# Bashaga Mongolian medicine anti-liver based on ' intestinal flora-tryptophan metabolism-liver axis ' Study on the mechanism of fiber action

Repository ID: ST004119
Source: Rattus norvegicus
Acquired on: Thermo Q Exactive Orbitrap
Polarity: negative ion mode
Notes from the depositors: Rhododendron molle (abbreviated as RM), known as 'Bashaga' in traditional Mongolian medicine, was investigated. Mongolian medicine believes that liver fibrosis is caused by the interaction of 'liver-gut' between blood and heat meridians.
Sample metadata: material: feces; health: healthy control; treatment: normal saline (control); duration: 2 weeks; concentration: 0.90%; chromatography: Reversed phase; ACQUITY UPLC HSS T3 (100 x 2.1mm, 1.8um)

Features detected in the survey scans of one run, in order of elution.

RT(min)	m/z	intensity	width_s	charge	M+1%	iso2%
7.06	278.8532	6.4e4	41	-	-	-
7.06	215.8799	5.8e4	26	-	-	-
7.06	463.3436	5.5e4	15	-	-	-
7.06	492.7712	4.9e4	20	-	-	-
7.06	527.3039	4.2e4	13	-	-	-
7.06	340.8544	3.5e4	15	-	-	-
7.06	280.1243	2.9e4	11	-	-	-
7.06	246.8948	2.8e4	15	-	-	-
7.06	465.3215	2.6e4	13	-	-	-
7.06	340.8357	2.6e4	20	-	-	-
7.09	324.8461	3.9e5	81	-	-	-
7.09	103.9189	3.4e5	172	-	-	-
7.09	295.2277	2.9e5	9	1	20	-
7.09	149.9121	2.7e5	81	-	-	-
7.09	170.8832	2.7e5	231	-	-	-
7.09	521.2946	2.0e5	9	1	28	-
7.09	104.9267	1.8e5	155	-	-	-
7.09	655.3462	1.7e5	20	1	36	-
7.09	193.9100	1.6e5	57	-	-	-
7.09	237.1493	1.5e5	7	-	-	-
7.09	489.3223	1.4e5	9	-	-	-
7.09	297.8271	1.4e5	79	-	-	-
7.09	188.8939	1.4e5	148	-	-	-
7.09	362.8754	1.2e5	201	-	-	-
7.09	609.2133	1.1e5	20	1	38	-
7.09	123.9008	9.6e4	120	-	-	-
7.09	293.2487	8.8e4	15	-	-	-
7.09	370.8390	8.0e4	55	-	-	-
7.09	577.2759	7.8e4	22	1	42	-
7.09	199.8861	6.8e4	140	-	-	-
7.09	326.8300	6.3e4	24	-	-	-
7.09	341.8361	6.2e4	24	-	-	-
7.09	441.3009	5.9e4	9	-	-	-
7.09	537.3252	5.7e4	13	-	-	-
7.09	166.8908	5.7e4	52	-	-	-
7.09	525.2885	5.6e4	11	-	-	-
7.09	476.7761	5.5e4	76	-	-	-
7.09	526.2931	4.7e4	9	-	-	-
7.09	647.3617	3.9e4	9	-	-	-
7.09	211.9207	3.7e4	31	-	-	-
7.09	117.0544	3.5e4	15	-	-	-
7.09	390.8704	3.3e4	15	-	-	-
7.09	178.9228	3.2e4	131	-	-	-
7.09	337.2384	3.1e4	11	-	-	-
7.09	515.7739	2.9e4	20	-	-	-
7.09	325.1660	2.9e4	37	-	-	-
7.09	496.3364	2.7e4	13	-	-	-
7.09	539.3585	2.7e4	11	-	-	-
7.09	337.8768	1.6e4	17	-	-	-
7.09	425.7787	1.5e4	13	-	-	-
7.09	369.8427	1.4e4	13	-	-	-
7.13	540.3306	3.5e5	7	-	-	-
7.13	482.2521	3.0e5	9	1	23	-
7.13	379.2852	9.9e4	7	-	-	-
7.13	481.2630	8.6e4	13	-	-	-
7.13	503.3377	8.0e4	11	-	-	-
7.13	215.8681	7.4e4	18	-	-	-
7.13	423.2967	6.1e4	7	-	-	-
7.13	603.2619	5.3e4	11	-	-	-
7.13	594.2661	4.5e4	24	-	-	-
7.13	425.2909	2.4e4	26	-	-	-
7.13	177.0912	2.3e4	13	-	-	-
7.13	310.8643	2.3e4	42	-	-	-
7.13	117.0180	2.2e4	15	-	-	-
7.17	207.9180	4.4e5	207	-	-	-
7.17	510.3239	1.5e5	9	-	-	-
7.17	353.8485	1.2e5	98	-	-	-
7.17	314.8175	1.1e5	59	-	-	-
7.17	219.8449	1.0e5	24	-	-	-
7.17	136.9087	9.9e4	131	-	-	-
7.17	479.3378	9.4e4	15	1	39	-
7.17	249.8487	7.4e4	90	-	-	-
7.17	457.2963	7.4e4	11	-	-	-
7.17	190.0139	7.0e4	59	-	-	-
7.17	379.2254	4.5e4	20	-	-	-
7.17	241.8858	3.6e4	18	-	-	-
7.17	192.9320	3.5e4	20	-	-	-
7.17	180.8302	3.4e4	31	-	-	-
7.17	499.3082	3.4e4	11	-	-	-
7.17	186.9331	2.4e4	24	-	-	-
7.17	491.3019	2.4e4	15	-	-	-
7.20	433.3321	4.2e5	11	1	33	-
7.20	242.8996	8.1e4	28	-	-	-
7.20	462.3307	7.6e4	11	-	-	-
7.20	185.9254	4.1e4	26	-	-	-
7.20	445.3326	2.5e4	17	-	-	-
7.20	227.9344	2.1e4	15	-	-	-
7.20	268.8247	1.9e4	15	-	-	-
7.24	347.2228	4.2e5	7	-	-	-
7.24	452.2456	2.8e5	9	-	-	-
7.24	277.1444	2.2e5	9	-	-	-
7.24	271.2279	1.9e5	9	-	-	-
7.24	550.2088	1.4e5	9	-	-	-
7.24	588.2525	9.8e4	9	-	-	-
7.24	477.3582	7.3e4	17	-	-	-
7.24	605.2430	5.7e4	9	-	-	-
7.24	155.8960	5.6e4	70	-	-	-
7.24	622.2328	5.5e4	9	-	-	-
7.28	180.9181	4.2e5	159	-	-	-
7.28	927.5451	2.2e5	9	-	-	-
7.28	620.1901	1.7e5	9	-	-	-
7.28	255.2320	1.6e5	9	-	-	-
7.28	698.1328	1.5e5	9	-	-	-
7.28	502.2936	1.4e5	11	1	28	-
7.28	569.1926	1.4e5	9	-	-	-
7.28	595.1844	1.2e5	9	-	-	-
7.28	510.2373	9.8e4	13	-	-	-
7.28	598.2081	9.6e4	9	-	-	-
7.28	637.1805	8.0e4	9	-	-	-
7.28	222.9130	6.7e4	90	-	-	-
7.28	542.1744	6.5e4	9	-	-	-
7.28	145.9298	5.3e4	26	-	-	-
7.28	344.8647	1.9e4	26	-	-	-
7.28	169.8866	1.8e4	24	-	-	-
7.31	699.3806	2.3e5	11	1	34	-
7.31	564.3325	1.6e5	11	-	-	-
7.31	742.3857	1.3e5	7	-	-	-
7.31	920.5622	6.7e4	9	-	-	-
7.31	511.3061	5.5e4	20	-	-	-
7.31	411.1474	5.1e4	15	-	-	-
7.31	251.2014	4.3e4	11	-	-	-
7.31	218.8681	3.0e4	76	-	-	-
7.31	535.3639	2.5e4	31	-	-	-
7.35	598.3002	1.1e5	11	-	-	-
7.35	237.2221	8.4e4	7	-	-	-
7.35	495.2781	4.1e4	20	-	-	-
7.35	567.3893	2.2e4	24	-	-	-
7.39	567.2026	2.0e5	22	1	32	-
7.39	171.0191	1.1e5	386	-	-	-
7.39	337.8612	6.8e4	113	-	-	-
7.39	635.1891	3.2e4	11	-	-	-
7.39	343.8201	2.5e4	35	-	-	-
7.39	184.9015	1.4e4	17	-	-	-
7.42	557.3208	4.3e5	9	-	-	-
7.42	663.4112	2.4e5	9	-	-	-
7.42	480.3109	1.8e5	9	-	-	-
7.42	612.2603	8.9e4	9	-	-	-
7.42	507.3094	7.3e4	28	-	-	-
7.42	535.3116	5.0e4	11	-	-	-
7.42	333.2048	3.6e4	9	-	-	-
7.42	163.8964	3.5e4	41	-	-	-
7.42	463.3793	3.1e4	13	-	-	-
7.46	580.3277	2.2e5	20	1	46	-
7.46	535.2653	1.8e5	20	1	31	-
7.46	552.2555	1.1e5	20	-	-	-
7.46	219.8449	1.0e5	83	-	-	-
7.46	557.2735	5.7e4	13	-	-	-
7.46	321.8720	4.6e4	85	-	-	-
7.46	467.3122	3.9e4	13	-	-	-
7.46	248.0798	3.7e4	13	-	-	-
7.46	205.9226	3.5e4	24	-	-	-
7.46	117.0180	2.9e4	24	-	-	-
7.46	447.3476	2.7e4	11	-	-	-
7.46	215.9935	2.6e4	20	-	-	-
7.46	565.2075	2.3e4	9	-	-	-
7.46	473.2907	1.5e4	13	-	-	-
7.46	394.8908	1.4e4	17	-	-	-
7.49	471.3118	3.2e5	11	1	38	-
7.49	163.9278	2.4e5	250	-	-	-
7.49	106.0398	8.1e4	9	-	-	-
7.49	539.3016	3.1e4	41	-	-	-
7.49	584.1925	2.9e4	15	-	-	-
7.49	113.0231	2.9e4	22	-	-	-
7.49	306.8158	1.9e4	35	-	-	-
7.53	334.8635	1.2e5	116	-	-	-
7.53	425.2310	7.9e4	13	-	-	-
7.53	453.3006	7.7e4	9	-	-	-
7.53	147.9409	5.8e4	142	-	-	-
7.53	522.3352	4.5e4	11	-	-	-
7.53	287.7985	3.7e4	28	-	-	-
7.53	508.3132	3.5e4	13	-	-	-
7.53	188.9120	3.2e4	35	-	-	-
7.53	241.9111	3.1e4	13	-	-	-
7.53	656.7145	2.7e4	20	-	-	-
7.53	505.3170	2.6e4	20	-	-	-
7.53	457.2963	2.4e4	13	-	-	-
7.53	337.8767	2.2e4	9	-	-	-
7.57	659.5100	1.8e5	13	1	58	-
7.57	477.3066	1.4e5	11	1	28	-
7.57	493.3019	1.3e5	9	-	-	-
7.57	180.8988	1.3e5	178	-	-	-
7.57	583.3360	1.3e5	9	-	-	-
7.57	481.3536	1.1e5	15	-	-	-
7.57	299.2590	8.9e4	13	-	-	-
7.57	537.2891	7.4e4	22	-	-	-
7.57	191.9316	6.7e4	68	-	-	-
7.57	494.2975	4.4e4	11	-	-	-
7.57	507.3314	4.4e4	31	-	-	-
7.57	556.7193	1.4e4	15	-	-	-
7.60	429.2970	2.4e5	11	1	24	-
7.60	469.2953	2.0e5	24	-	-	-
7.60	349.8671	1.3e5	96	-	-	-
7.60	251.1650	1.1e5	11	-	-	-
7.60	343.2491	9.7e4	13	-	-	-
7.60	313.2386	7.0e4	11	-	-	-
7.60	453.3222	4.5e4	46	-	-	-
7.60	145.9406	4.2e4	57	-	-	-
7.60	309.8565	4.1e4	39	-	-	-
7.60	451.3065	3.1e4	48	-	-	-
7.60	340.8357	2.6e4	31	-	-	-
